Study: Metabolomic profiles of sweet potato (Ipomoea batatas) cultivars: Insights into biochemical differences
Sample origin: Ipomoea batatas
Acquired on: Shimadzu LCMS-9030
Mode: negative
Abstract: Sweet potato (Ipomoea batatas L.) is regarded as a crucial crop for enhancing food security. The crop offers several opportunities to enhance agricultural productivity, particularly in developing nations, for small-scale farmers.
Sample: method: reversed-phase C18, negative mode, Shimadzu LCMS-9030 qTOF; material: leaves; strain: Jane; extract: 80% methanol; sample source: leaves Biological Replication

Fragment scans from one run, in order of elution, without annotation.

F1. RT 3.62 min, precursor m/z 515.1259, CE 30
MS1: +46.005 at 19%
strong (>30%): 161.0234 173.0453 179.0346 191.0564
medium (5-30%): 135.0436 281.0462 341.0695 471.1465

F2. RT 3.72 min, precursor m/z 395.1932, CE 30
strong (>30%): 173.0459
medium (5-30%): 137.0222 159.0443 233.0669

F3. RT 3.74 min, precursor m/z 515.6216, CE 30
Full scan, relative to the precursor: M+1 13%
strong (>30%): 161.0243 173.0453 179.0343 191.0560
medium (5-30%): 135.0445 136.0482 155.0355 162.0275 174.0481 180.0387 192.0586 335.0765 336.0781 341.0671 353.0887 354.0931
weak (<5%): 137.0232 297.0768

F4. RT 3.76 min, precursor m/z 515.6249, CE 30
strong (>30%): 173.0453 174.0489 179.0347 180.0380 191.0559
medium (5-30%): 135.0445 136.0486 155.0343 161.0239 162.0270 192.0592 335.0775 336.0810 353.0879 354.0910
weak (<5%): 137.0242 156.0374 173.1161 191.1384

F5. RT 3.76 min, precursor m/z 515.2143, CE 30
strong (>30%): 173.0452 179.0347 191.0559
medium (5-30%): 135.0447 155.0345 161.0241 335.0772 353.0879
weak (<5%): 137.0239

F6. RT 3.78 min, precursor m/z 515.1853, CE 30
strong (>30%): 173.0452 179.0347 191.0559
medium (5-30%): 135.0447 155.0346 161.0241 335.0772 353.0881
weak (<5%): 137.0238

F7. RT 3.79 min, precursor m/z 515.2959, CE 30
strong (>30%): 135.0447 173.0452 179.0348 191.0560
medium (5-30%): 155.0344 161.0242 335.0775 353.0881
weak (<5%): 137.0240

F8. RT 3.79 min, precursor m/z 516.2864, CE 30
strong (>30%): 173.0453 179.0347 180.0381 191.0560 192.0595
medium (5-30%): 135.0448 136.0481 155.0349 161.0241 174.0487 336.0815 353.0879 354.0916
weak (<5%): 137.0232 156.0381 162.0268 191.1332 335.0782

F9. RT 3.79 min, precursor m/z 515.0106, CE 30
strong (>30%): 173.0452 179.0347 191.0559
medium (5-30%): 135.0447 155.0345 161.0242 335.0775 353.0882
weak (<5%): 137.0239

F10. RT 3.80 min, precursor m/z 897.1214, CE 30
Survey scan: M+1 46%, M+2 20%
strong (>30%): 301.0359 380.9924
medium (5-30%): 515.1199
weak (<5%): 353.0865 516.1227

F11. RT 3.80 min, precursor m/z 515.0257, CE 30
strong (>30%): 173.0452 179.0347 191.0559
medium (5-30%): 135.0447 155.0346 161.0241 335.0771 353.0880
weak (<5%): 137.0240

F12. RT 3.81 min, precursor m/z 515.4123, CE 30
strong (>30%): 173.0453 179.0347 191.0559
medium (5-30%): 135.0447 161.0241 353.0879
weak (<5%): 137.0241 155.0344 335.0773

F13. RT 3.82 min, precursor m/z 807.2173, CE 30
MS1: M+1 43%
strong (>30%): 291.0909
medium (5-30%): 353.0881 515.1193
weak (<5%): 516.1227

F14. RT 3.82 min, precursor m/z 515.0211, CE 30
strong (>30%): 173.0453 179.0349 191.0560
medium (5-30%): 135.0448 161.0242 353.0883
weak (<5%): 155.0345 335.0771

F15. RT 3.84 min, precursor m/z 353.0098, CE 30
strong (>30%): 135.0447 179.0350 191.0560
medium (5-30%): 134.0370 161.0240
weak (<5%): 127.0397 173.0448 191.1374

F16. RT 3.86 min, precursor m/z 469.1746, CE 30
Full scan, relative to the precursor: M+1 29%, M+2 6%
strong (>30%): 469.1757
medium (5-30%): 161.0249 198.9907 259.0148
weak (<5%): 241.0036

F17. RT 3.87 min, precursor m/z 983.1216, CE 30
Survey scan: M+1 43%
strong (>30%): 301.0365 380.9936 467.1590 515.1196
medium (5-30%): 353.0916 395.0957 516.1235 601.1227
weak (<5%): 466.1507 517.1249

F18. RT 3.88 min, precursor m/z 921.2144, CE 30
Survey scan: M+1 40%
strong (>30%): 405.0860
weak (<5%): 405.1924 405.2138 515.1189 601.1207

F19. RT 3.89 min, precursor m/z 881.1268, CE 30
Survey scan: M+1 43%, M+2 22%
strong (>30%): 285.0402 364.9976
medium (5-30%): 353.0858 515.1190
weak (<5%): 284.9871 395.0941 601.1233 602.1266

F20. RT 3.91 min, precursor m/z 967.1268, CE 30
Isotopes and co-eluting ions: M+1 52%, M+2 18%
strong (>30%): 364.9972
medium (5-30%): 285.0402 451.1612 515.1201
weak (<5%): 368.2755 395.0992 405.0913 451.0733 534.4450

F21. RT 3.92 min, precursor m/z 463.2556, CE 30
strong (>30%): 300.0278 301.0361
medium (5-30%): 151.0033 255.0288 271.0253
weak (<5%): 178.9975 405.0870

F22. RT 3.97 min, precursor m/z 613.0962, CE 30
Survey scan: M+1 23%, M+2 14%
strong (>30%): 353.0887
medium (5-30%): 135.0243 173.0440 179.0342 191.0562 515.1209

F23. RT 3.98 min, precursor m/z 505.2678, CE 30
strong (>30%): 300.0279
medium (5-30%): 161.0245 271.0243 272.0329

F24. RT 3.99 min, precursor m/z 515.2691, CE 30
strong (>30%): 173.0453 179.0346 191.0559 353.0882
medium (5-30%): 135.0448 161.0240
weak (<5%): 137.0242 155.0340 173.1306 191.1393 335.0777

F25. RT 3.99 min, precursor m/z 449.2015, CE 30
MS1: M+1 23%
strong (>30%): 207.1405 209.1193 225.1514 256.0261 257.0367 269.1395 286.0394 328.1335 343.1557 361.1625
medium (5-30%): 180.7803 313.1499

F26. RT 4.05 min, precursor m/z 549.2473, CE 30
strong (>30%): 161.0238 387.1659 503.2500
medium (5-30%): 101.0246 133.0296 135.0460 161.0442 179.0348 207.1014 371.2070
weak (<5%): 113.0243 149.0460 163.1119 173.0448 191.0545

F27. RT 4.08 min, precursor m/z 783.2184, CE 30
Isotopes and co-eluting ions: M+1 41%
strong (>30%): 267.0908
weak (<5%): 267.1952

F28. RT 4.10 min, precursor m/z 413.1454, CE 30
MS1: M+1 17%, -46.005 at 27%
strong (>30%): 241.0015

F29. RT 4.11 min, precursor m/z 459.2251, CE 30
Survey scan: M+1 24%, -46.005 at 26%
strong (>30%): 133.0294 135.0453 161.0246

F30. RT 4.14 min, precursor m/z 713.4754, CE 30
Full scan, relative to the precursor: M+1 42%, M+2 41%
strong (>30%): 713.4764
medium (5-30%): 677.5003
weak (<5%): 507.3440

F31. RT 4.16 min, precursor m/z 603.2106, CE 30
strong (>30%): 173.0453 361.1874 441.1446
medium (5-30%): 155.0344 179.0339 187.1339 191.0552 223.1336 267.1258 423.1333 441.1782 585.1649
weak (<5%): 137.0245 161.0242 267.0901 361.2986 523.2206 557.1692

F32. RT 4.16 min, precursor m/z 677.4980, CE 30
strong (>30%): 677.4976
medium (5-30%): 173.0453 353.0864 451.3272 515.1232
weak (<5%): 225.1610

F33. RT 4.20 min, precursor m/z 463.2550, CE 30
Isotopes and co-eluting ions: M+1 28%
strong (>30%): 300.0286 463.2556

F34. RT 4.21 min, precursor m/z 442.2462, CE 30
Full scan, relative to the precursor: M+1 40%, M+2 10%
strong (>30%): 115.0034 210.1504 290.2135 327.2166
medium (5-30%): 182.1543 228.1650

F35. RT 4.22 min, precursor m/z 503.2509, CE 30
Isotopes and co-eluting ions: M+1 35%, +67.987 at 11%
strong (>30%): 113.0235

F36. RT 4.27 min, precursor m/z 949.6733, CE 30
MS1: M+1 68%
strong (>30%): 903.6680
medium (5-30%): 949.6728
weak (<5%): 640.3130 671.0354 903.8724

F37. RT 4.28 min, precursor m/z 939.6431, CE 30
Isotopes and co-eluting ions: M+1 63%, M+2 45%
strong (>30%): 939.6436
weak (<5%): 939.8336 939.8656

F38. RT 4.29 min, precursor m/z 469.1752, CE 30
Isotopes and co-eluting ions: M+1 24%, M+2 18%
strong (>30%): 173.0452 215.1664
medium (5-30%): 161.0232 179.0380 273.1678 389.2162 451.1663 469.1764

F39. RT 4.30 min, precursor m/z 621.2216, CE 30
strong (>30%): 161.0240 577.2649
medium (5-30%): 162.0281 179.0341 373.2590 535.2557 577.2310
weak (<5%): 133.0286 135.0436 163.0305 575.2455 577.3962 577.4302

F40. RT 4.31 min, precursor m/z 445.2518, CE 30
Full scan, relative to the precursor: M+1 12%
strong (>30%): 211.1559 401.2750
